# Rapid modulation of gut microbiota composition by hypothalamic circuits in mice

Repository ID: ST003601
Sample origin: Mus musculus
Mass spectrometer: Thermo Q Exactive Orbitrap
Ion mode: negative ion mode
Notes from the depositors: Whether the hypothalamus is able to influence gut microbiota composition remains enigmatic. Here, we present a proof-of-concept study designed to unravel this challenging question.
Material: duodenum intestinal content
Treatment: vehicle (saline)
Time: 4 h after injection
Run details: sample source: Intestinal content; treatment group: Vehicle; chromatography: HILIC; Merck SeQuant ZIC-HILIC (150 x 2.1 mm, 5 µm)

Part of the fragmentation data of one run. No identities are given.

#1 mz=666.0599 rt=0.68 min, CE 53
63.9313(24)
65.9885(20)
99.9268(100)
184.0416(60)
195.0479(24)
362.0337(25)
453.4938(29)
666.0633(71)

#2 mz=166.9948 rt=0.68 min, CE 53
68.9960(100)
77.9726(23)
103.0671(35)
106.1396(26)

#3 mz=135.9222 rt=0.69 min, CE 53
61.9883(100)
65.9987(19)
100.9270(14)
132.8688(15)

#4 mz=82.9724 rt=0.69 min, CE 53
71.4970(97)
75.7057(100)

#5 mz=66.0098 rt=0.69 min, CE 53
51.3076(1)
55.3032(2)
58.5579(2)
66.0098(100)

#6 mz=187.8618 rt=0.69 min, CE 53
61.9883(100)
91.9935(14)
139.0264(11)
141.8690(52)
159.8805(26)

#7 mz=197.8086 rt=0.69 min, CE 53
61.9885(28)
91.9886(25)
91.9934(32)
160.8433(42)
162.8406(100)
169.1335(26)
197.8079(35)

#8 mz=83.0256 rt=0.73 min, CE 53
55.3602(13)
83.0257(100)

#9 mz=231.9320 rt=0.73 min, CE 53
61.9885(44)
91.9874(48)
91.9928(100)
99.9272(57)
100.0908(36)
129.1613(32)

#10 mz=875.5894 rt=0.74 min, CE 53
79.9578(100)
80.9657(25)
91.9905(2)
152.0128(3)
875.5905(12)

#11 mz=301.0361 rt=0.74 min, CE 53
62.9707(14)
78.9664(36)
84.0542(12)
86.0013(14)
91.9921(100)
96.9774(37)
125.9634(11)
134.9942(22)
136.9894(16)
138.1724(13)
209.0100(20)
222.1718(13)
229.0144(15)
301.0376(24)

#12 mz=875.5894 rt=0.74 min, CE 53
79.9578(100)
80.9657(26)
91.9875(2)
91.9925(4)
102.8589(2)
124.0178(2)
522.3627(2)
